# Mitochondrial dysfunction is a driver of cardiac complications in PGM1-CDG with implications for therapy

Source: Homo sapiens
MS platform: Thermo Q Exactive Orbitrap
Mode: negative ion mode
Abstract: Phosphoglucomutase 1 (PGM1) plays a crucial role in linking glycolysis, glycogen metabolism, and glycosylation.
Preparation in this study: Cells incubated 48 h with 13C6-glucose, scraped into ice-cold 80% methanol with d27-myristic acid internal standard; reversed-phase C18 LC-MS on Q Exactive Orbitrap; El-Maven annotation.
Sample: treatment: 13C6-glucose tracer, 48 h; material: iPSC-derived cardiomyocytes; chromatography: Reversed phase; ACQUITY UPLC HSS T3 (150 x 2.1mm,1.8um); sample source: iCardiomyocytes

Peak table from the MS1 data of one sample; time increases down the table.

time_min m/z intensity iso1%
21.76 271.155 9.8e5 17
21.76 219.143 8.2e5 -
21.80 184.098 8.8e6 10
21.84 147.030 6.7e5 -
21.86 171.103 5.0e6 10
21.87 200.129 2.5e6 -
21.90 204.124 5.4e5 -
21.91 156.103 1.6e7 -
21.91 240.070 7.7e5 -
21.92 128.108 3.3e6 -
21.92 422.203 5.5e5 -
21.93 294.132 8.9e5 14
21.94 114.092 9.2e5 -
21.94 159.122 6.9e5 -
21.94 147.030 6.2e5 -
21.95 168.103 6.4e5 -
21.96 198.114 2.1e6 -
21.96 192.139 8.0e5 18
21.99 441.297 2.0e6 23
22.00 130.944 1.5e7 -
22.00 317.207 1.0e6 15
22.00 264.137 8.0e5 -
22.00 316.176 6.8e5 -
22.01 274.166 2.6e6 16
22.02 157.106 2.1e6 5
22.04 218.140 7.5e6 -
22.04 573.116 5.0e6 24
22.05 116.929 1.1e7 -
22.05 388.270 7.5e5 -
22.05 209.118 7.0e5 14
22.05 99.009 5.0e5 -
22.06 595.098 6.1e5 32
22.07 147.030 7.3e5 -
22.11 282.207 8.1e5 18
22.11 99.009 5.0e5 -
22.12 342.228 2.2e6 22
22.14 223.145 1.3e6 13
22.14 158.119 6.9e6 -
22.17 212.075 1.5e7 -
22.20 240.124 3.1e6 13
22.21 325.249 1.5e6 18
22.23 130.944 1.4e7 -
22.23 174.114 3.0e6 9
22.24 185.082 2.2e6 10
22.24 232.155 7.8e5 -
22.25 212.075 1.5e7 -
22.25 272.186 1.4e7 16
22.26 256.155 1.2e6 12
22.26 357.311 4.4e5 -
22.28 212.165 3.3e6 -
22.28 154.124 7.2e5 -
22.28 100.077 7.1e5 -
22.28 199.098 6.3e5 -
22.28 147.030 5.9e5 -
22.29 286.238 5.1e6 16
22.29 268.119 2.2e6 13
22.29 258.171 8.4e5 17
22.30 513.428 7.9e5 34
22.31 130.944 1.4e7 -
22.31 196.061 8.0e5 -
22.31 529.423 6.1e5 29
22.33 314.233 6.1e5 -
22.34 130.944 1.5e7 -
22.34 226.108 6.4e5 -
22.35 227.176 1.9e6 13
22.36 154.087 3.8e6 9
22.37 510.329 5.1e5 -
22.37 382.257 4.6e5 -
22.38 353.280 6.6e5 23
22.39 142.087 2.4e6 -
22.39 231.171 9.5e5 16
22.40 307.111 2.6e6 16
22.40 168.989 1.4e6 -
22.40 212.979 7.0e5 -
22.44 201.124 1.4e6 -
22.47 125.061 2.8e6 -
22.47 274.129 5.6e5 -
22.48 302.261 5.7e5 -
22.49 352.157 8.9e5 -
22.53 130.944 1.6e7 -
22.56 314.269 1.0e6 20
22.57 254.085 9.2e5 -
22.59 116.929 1.1e7 -
22.59 213.124 1.1e6 -
22.59 237.161 1.0e6 -
22.59 147.030 6.4e5 -
22.62 182.082 4.5e5 -
22.65 274.202 2.3e6 15
22.65 256.119 1.0e6 -
22.69 209.166 1.5e7 -
22.70 302.197 6.3e5 -
22.72 130.944 1.6e7 -
22.72 210.169 1.9e6 -
22.72 269.187 4.6e5 -
22.73 278.176 5.0e5 -
22.74 260.150 6.6e6 14
22.75 224.165 7.3e5 17
22.76 228.160 1.0e7 13
22.76 270.243 7.3e6 17
22.76 209.130 5.4e5 -
22.77 130.944 1.4e7 -
22.77 185.129 1.7e6 9
22.77 242.176 5.5e5 -
22.80 284.186 3.3e6 16
22.83 130.944 1.4e7 -
22.84 183.103 2.5e6 -
22.85 284.223 7.3e6 17
22.90 302.160 1.6e6 15
22.90 356.207 1.4e6 23
22.90 113.061 1.4e6 -
22.91 159.103 1.6e7 -
22.91 130.944 1.5e7 -
22.91 214.145 1.2e7 12
22.91 116.929 1.0e7 -
22.91 242.140 7.9e6 13
22.91 258.134 2.8e6 -
22.91 210.077 2.1e6 11
22.91 278.116 9.4e5 14
22.91 164.108 8.0e5 -
22.91 230.176 5.8e5 -
22.92 153.056 1.1e6 -
22.95 330.155 6.2e5 -
22.96 130.944 1.5e7 -
22.97 73.030 2.4e6 -
22.97 373.083 6.4e5 -
22.98 343.259 1.8e6 20
22.98 229.134 9.8e5 -
22.99 307.111 1.4e7 17
22.99 351.101 2.3e6 18
22.99 365.117 1.0e6 -
22.99 285.254 5.8e5 -
23.01 156.139 9.9e5 -
23.01 471.271 5.6e5 -
23.02 422.302 5.6e5 -
23.03 455.276 3.7e6 23
23.03 375.278 6.1e5 -
23.03 288.145 4.9e5 -
23.03 425.301 4.6e5 -
23.04 116.929 9.9e6 -
23.04 170.119 3.5e6 -
23.04 287.197 9.2e5 -
23.04 427.318 6.7e5 -
23.04 441.260 5.4e5 -
23.04 566.418 5.1e5 -
23.04 457.292 4.9e5 -
23.06 73.030 1.1e7 4
23.06 294.132 4.1e6 14
23.06 385.306 1.0e6 25
23.06 447.247 7.0e5 -
23.07 425.265 7.5e6 23
23.07 422.203 2.3e6 -
23.07 441.297 1.6e6 26
23.07 371.254 8.1e5 -
23.07 376.135 4.8e5 -
23.08 552.438 3.8e6 32
23.08 339.301 2.4e6 -
23.08 511.339 2.1e6 27
23.08 168.139 7.0e5 -
23.08 213.126 5.3e5 -
23.08 312.054 4.4e5 -
23.09 399.322 1.1e7 -
23.09 212.134 8.2e5 -
23.09 212.125 7.8e5 -
23.09 372.238 4.4e5 -
23.10 157.106 1.1e6 -
23.10 499.303 4.6e5 33
23.11 212.136 8.1e5 -
23.11 147.030 7.8e5 -
23.11 340.304 5.2e5 -
23.12 400.326 2.7e6 -
23.12 546.228 1.3e6 32
23.12 415.094 9.1e5 22
23.13 667.190 3.0e6 38
23.13 433.017 2.1e6 16
23.13 285.181 8.9e5 -
23.14 130.944 1.6e7 -
23.14 289.101 3.6e6 15
23.14 689.171 6.9e5 35
23.14 99.009 4.5e5 -
23.17 196.134 1.2e7 -
23.17 127.076 8.1e6 8
23.17 165.056 5.3e5 -
23.18 128.108 6.8e6 -
23.19 239.148 5.1e5 -
23.20 220.134 5.6e5 -
23.21 464.105 5.8e5 -
23.22 353.280 8.6e6 23
23.22 439.281 5.5e6 28
23.22 298.165 1.6e6 16
23.22 209.106 9.8e5 -
23.23 353.048 1.1e7 21
23.23 238.145 3.4e6 -
23.23 201.113 2.6e6 11
23.23 248.165 4.6e5 -
23.24 116.929 1.1e7 -
23.24 354.064 7.8e5 -
23.24 461.263 7.0e5 -
23.24 582.226 5.7e5 -
23.25 580.434 9.8e5 36
23.25 437.222 5.6e5 -
